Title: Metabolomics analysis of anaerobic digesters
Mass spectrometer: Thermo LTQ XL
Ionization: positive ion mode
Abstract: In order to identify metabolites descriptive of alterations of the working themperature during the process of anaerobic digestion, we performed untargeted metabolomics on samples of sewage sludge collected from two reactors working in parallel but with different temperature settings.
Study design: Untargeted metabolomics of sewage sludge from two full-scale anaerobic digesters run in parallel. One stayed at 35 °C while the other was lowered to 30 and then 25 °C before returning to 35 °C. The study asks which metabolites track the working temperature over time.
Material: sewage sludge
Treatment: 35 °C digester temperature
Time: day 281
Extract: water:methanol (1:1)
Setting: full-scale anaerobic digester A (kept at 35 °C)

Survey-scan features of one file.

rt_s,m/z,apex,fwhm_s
353,81.044,1.3e4,6
353,164.113,8.7e3,15
354,190.881,1.0e4,13
355,113.071,1.5e4,5
355,407.207,1.2e4,7
355,411.322,7.6e3,15
355,98.919,7.5e3,34
356,101.071,2.8e5,24
356,286.310,2.9e4,15
356,120.966,2.1e4,7
356,282.048,1.5e4,28
356,244.263,1.3e4,18
356,60.063,9.7e3,27
357,96.921,2.4e4,36
357,114.091,1.3e4,18
357,287.313,1.0e4,3
358,101.071,2.4e5,7
359,112.895,3.6e4,35
359,474.291,1.2e4,34
360,120.966,3.0e4,23
360,342.212,2.5e4,31
360,105.042,1.3e4,16
360,415.324,9.5e3,7
360,184.928,8.3e3,25
360,166.106,1.6e4,27
360,139.914,8.8e3,34
360,82.052,8.0e3,18
360,300.965,7.8e3,19
361,101.071,3.3e5,4
361,165.109,3.0e4,12
361,83.060,1.8e4,25
361,114.893,1.2e4,5
361,363.141,1.1e4,38
362,111.066,2.3e4,6
362,360.223,1.8e4,24
362,96.921,1.7e4,18
362,381.152,1.0e4,19
362,378.321,9.7e3,25
362,503.376,9.3e3,17
362,288.117,7.7e3,17
362,80.947,7.5e3,13
363,274.279,3.6e4,7
363,356.388,3.5e4,8
363,270.315,1.6e4,9
363,275.271,8.0e3,13
364,332.331,3.8e4,7
364,407.205,1.7e4,60
365,176.139,1.6e4,13
366,101.071,3.3e5,5
367,105.042,9.6e3,8
367,394.353,8.2e3,32
368,322.055,1.5e4,23
368,113.071,1.5e4,15
368,302.269,1.3e4,13
368,114.892,1.1e4,41
368,223.074,9.0e3,7
369,304.300,1.7e5,7
369,302.305,5.7e4,10
370,195.122,8.1e3,25
374,274.286,7.6e4,25
375,274.251,5.4e4,13
375,274.293,5.0e4,5
375,274.307,2.5e4,10
375,104.992,1.9e4,12
376,140.002,1.8e4,7
376,228.218,1.2e4,18
376,56.049,9.0e3,25
377,406.202,6.9e4,58
377,124.086,1.9e4,57
377,275.331,1.4e4,19
377,435.249,9.2e3,4
377,512.414,7.8e3,5
378,555.526,1.1e4,9
378,276.285,9.6e3,5
378,212.118,8.5e3,13
379,60.044,2.7e5,8
379,274.261,9.6e4,15
379,274.258,6.3e4,9
379,274.292,5.4e4,9
379,274.304,2.7e4,19
379,458.349,1.8e4,10
379,274.235,1.5e4,21
379,274.335,1.5e4,9
379,274.215,1.3e4,6
379,274.220,1.3e4,20
379,378.322,9.9e3,7
379,296.255,8.0e3,9
379,274.284,8.7e4,13
379,300.289,8.3e4,13
379,274.288,6.3e4,19
379,274.295,4.9e4,10
379,274.253,4.3e4,12
379,520.332,4.0e4,31
379,358.343,2.4e4,15
379,242.238,1.6e4,6
379,541.261,1.5e4,14
379,112.888,1.4e4,28
379,391.353,1.1e4,32
379,273.223,9.3e3,24
380,274.281,2.2e5,17
